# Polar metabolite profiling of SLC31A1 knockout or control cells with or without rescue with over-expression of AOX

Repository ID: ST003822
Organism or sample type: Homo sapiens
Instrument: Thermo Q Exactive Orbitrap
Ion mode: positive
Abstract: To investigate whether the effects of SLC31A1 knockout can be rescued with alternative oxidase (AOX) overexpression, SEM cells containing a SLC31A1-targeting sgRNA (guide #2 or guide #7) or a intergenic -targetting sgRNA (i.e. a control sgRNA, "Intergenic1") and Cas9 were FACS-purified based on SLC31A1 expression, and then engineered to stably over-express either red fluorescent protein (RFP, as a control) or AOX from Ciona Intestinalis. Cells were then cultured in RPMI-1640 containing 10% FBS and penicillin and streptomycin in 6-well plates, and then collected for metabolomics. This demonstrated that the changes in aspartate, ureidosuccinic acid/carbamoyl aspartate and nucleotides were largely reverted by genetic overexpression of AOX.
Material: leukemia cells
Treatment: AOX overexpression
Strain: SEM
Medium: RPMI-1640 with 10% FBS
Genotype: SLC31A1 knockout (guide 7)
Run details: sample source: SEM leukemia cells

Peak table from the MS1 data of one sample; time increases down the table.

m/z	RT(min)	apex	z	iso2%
652.186	7.17	6.9e4	-	-
138.091	7.17	6.9e4	-	-
199.060	7.17	6.8e4	-	-
294.054	7.17	5.8e4	-	-
496.147	7.17	5.4e4	-	-
163.111	7.17	4.6e4	-	-
462.160	7.20	1.5e5	-	-
85.028	7.20	1.3e5	-	-
301.031	7.20	9.1e4	-	-
207.124	7.20	5.6e4	-	-
393.290	7.20	5.1e4	-	-
183.029	7.22	1.8e5	-	-
155.034	7.22	1.1e5	-	-
533.131	7.22	9.8e4	-	-
213.160	7.22	9.6e4	-	-
399.068	7.22	8.5e4	-	-
290.087	7.22	6.9e4	-	-
515.120	7.22	6.8e4	-	-
114.055	7.22	6.1e4	-	-
120.070	7.22	5.8e4	-	-
163.039	7.22	5.4e4	-	-
703.005	7.22	5.3e4	-	-
87.044	7.22	4.9e4	-	-
343.112	7.22	3.9e4	-	-
308.133	7.25	3.2e5	-	-
289.072	7.25	2.1e5	-	-
113.023	7.25	1.4e5	-	-
499.067	7.25	8.0e4	-	-
139.039	7.25	5.6e4	-	-
156.074	7.27	3.7e5	-	-
367.048	7.27	2.2e5	-	-
141.018	7.27	1.8e5	-	-
118.065	7.27	9.6e4	-	-
445.977	7.27	6.2e4	-	-
181.050	7.27	5.7e4	-	-
347.096	7.30	3.3e5	1	-
230.066	7.30	2.6e5	-	-
119.049	7.30	2.5e5	-	-
147.044	7.30	2.0e5	-	-
153.066	7.30	1.8e5	-	-
213.123	7.30	1.4e5	-	-
144.096	7.30	1.4e5	-	-
212.103	7.30	1.1e5	-	-
234.077	7.30	1.1e5	-	-
169.061	7.30	9.6e4	-	-
233.134	7.30	7.9e4	-	-
366.051	7.30	7.7e4	-	-
263.057	7.30	7.6e4	-	-
149.044	7.30	7.1e4	-	-
229.199	7.30	6.8e4	-	-
129.092	7.30	6.7e4	-	-
141.139	7.30	6.5e4	-	-
142.123	7.30	5.7e4	-	-
198.076	7.30	5.1e4	-	-
279.058	7.30	4.6e4	-	-
274.274	7.30	4.3e4	-	-
187.071	7.32	3.6e5	-	-
150.076	7.32	2.1e5	-	-
130.159	7.32	1.9e5	-	-
173.081	7.32	1.5e5	-	-
318.117	7.32	9.2e4	-	-
377.087	7.32	8.6e4	-	-
428.092	7.32	8.4e4	-	-
369.078	7.32	6.7e4	-	-
182.073	7.32	4.9e4	-	-
399.144	7.32	4.7e4	-	-
215.103	7.32	4.2e4	-	-
201.051	7.35	1.1e5	-	-
466.154	7.35	5.8e4	-	-
193.143	7.35	5.0e4	-	-
128.071	7.37	2.9e5	-	-
138.076	7.37	1.8e5	-	-
786.157	7.37	1.6e5	1	-
467.007	7.37	5.9e4	-	-
194.113	7.37	4.8e4	-	-
304.150	7.37	3.6e4	-	-
190.035	7.40	3.6e5	-	-
229.154	7.40	1.2e5	-	-
170.118	7.40	7.0e4	-	-
380.089	7.40	6.8e4	-	-
218.085	7.40	6.7e4	-	-
120.061	7.40	6.5e4	-	-
170.081	7.40	6.0e4	-	-
117.077	7.40	5.0e4	-	-
71.013	7.40	4.1e4	-	-
211.071	7.40	4.1e4	-	-
498.083	7.40	3.9e4	-	-
231.030	7.40	3.7e4	-	-
122.081	7.42	1.7e5	-	-
171.096	7.42	1.1e5	-	-
130.061	7.42	6.5e4	-	-
680.472	7.42	5.4e4	-	-
150.027	7.42	3.9e4	-	-
233.113	7.45	1.3e5	-	-
333.128	7.45	1.1e5	-	-
144.138	7.45	8.1e4	-	-
227.184	7.45	4.6e4	-	-
214.180	7.45	4.0e4	-	-
327.102	7.47	1.4e5	-	-
215.175	7.47	6.7e4	-	-
253.092	7.47	4.5e4	-	-
89.034	7.50	1.1e5	-	-
329.047	7.50	6.9e4	-	-
295.113	7.50	6.0e4	-	-
721.501	7.50	5.5e4	-	-
246.001	7.50	5.5e4	-	-
273.108	7.50	5.0e4	-	-
166.086	7.50	3.5e4	-	-
202.180	7.52	6.1e4	-	-
140.126	7.52	4.6e4	-	-
345.080	7.55	1.6e5	1	-
302.086	7.55	1.1e5	-	-
318.080	7.55	7.8e4	-	-
482.149	7.55	5.8e4	-	-
247.057	7.55	4.9e4	-	-
326.107	7.55	3.9e4	-	-
164.067	7.57	1.8e5	-	-
385.073	7.57	1.1e5	-	-
261.108	7.57	8.9e4	-	-
319.112	7.57	8.3e4	-	-
177.160	7.57	7.9e4	-	-
286.054	7.57	6.8e4	-	-
257.066	7.57	4.9e4	-	-
307.065	7.60	2.3e5	-	-
230.113	7.60	2.1e5	-	-
123.040	7.60	1.1e5	-	-
443.078	7.60	6.3e4	-	-
355.063	7.60	6.0e4	-	-
75.055	7.60	4.4e4	-	-
115.050	7.60	4.3e4	-	-
158.165	7.60	3.6e4	-	-
160.133	7.62	2.5e5	-	-
170.129	7.62	2.0e5	-	-
447.112	7.62	1.6e5	1	-
236.014	7.62	1.0e5	-	-
469.094	7.62	6.7e4	-	-
258.108	7.62	6.1e4	-	-
267.119	7.62	5.8e4	-	-
277.089	7.65	1.0e5	-	-
212.055	7.65	7.2e4	-	-
512.160	7.65	5.9e4	-	-
452.321	7.65	4.8e4	-	-
252.097	7.65	4.2e4	-	-
329.060	7.67	3.3e5	1	-
229.082	7.67	1.8e5	-	-
351.042	7.67	1.4e5	-	-
360.091	7.67	4.8e4	-	-
391.086	7.70	2.7e5	1	-
246.097	7.70	2.2e5	-	-
144.102	7.70	1.1e5	-	-
413.068	7.70	8.3e4	-	-
120.062	7.70	5.8e4	-	-
79.029	7.70	4.1e4	-	-
173.092	7.72	3.8e5	-	-
403.084	7.72	1.8e5	-	-
253.104	7.72	1.3e5	-	-
510.144	7.72	8.9e4	-	-
168.077	7.72	6.5e4	-	-
316.113	7.72	5.2e4	-	-
318.128	7.72	4.7e4	-	-
71.068	7.72	4.1e4	-	-
287.075	7.72	4.0e4	-	-
212.165	7.72	3.7e4	-	-
316.063	7.75	1.5e5	-	-
250.988	7.75	7.7e4	-	-
161.165	7.75	6.2e4	-	-
389.069	7.75	5.1e4	-	-
287.087	7.75	4.0e4	-	-
292.083	7.77	1.2e5	-	-
316.101	7.77	7.5e4	-	-
384.112	7.77	6.6e4	-	-
331.113	7.77	6.3e4	-	-
380.090	7.77	5.9e4	-	-
435.092	7.77	5.5e4	-	-
343.063	7.77	4.7e4	-	-
484.165	7.77	4.7e4	-	-
359.038	7.80	2.6e5	-	-
205.191	7.80	1.6e5	-	-
244.129	7.80	1.4e5	-	-
277.074	7.80	8.3e4	-	-
243.097	7.80	8.1e4	-	-
209.003	7.80	6.2e4	-	-
788.608	7.80	5.3e4	-	-
208.154	7.80	4.8e4	-	-
155.045	7.82	3.4e5	-	-
279.070	7.82	1.9e5	-	-
217.071	7.82	1.0e5	-	-
528.100	7.82	8.8e4	-	-
358.042	7.82	7.9e4	-	-
336.128	7.82	6.7e4	-	-
195.061	7.85	3.0e5	-	-
221.065	7.85	1.6e5	-	-
151.029	7.85	1.1e5	-	-
334.112	7.85	1.1e5	-	-
294.118	7.85	1.1e5	-	-
253.111	7.85	9.0e4	-	-
163.071	7.85	8.6e4	-	-
396.111	7.85	6.1e4	-	-
394.104	7.85	5.2e4	-	-
348.127	7.85	5.1e4	-	-
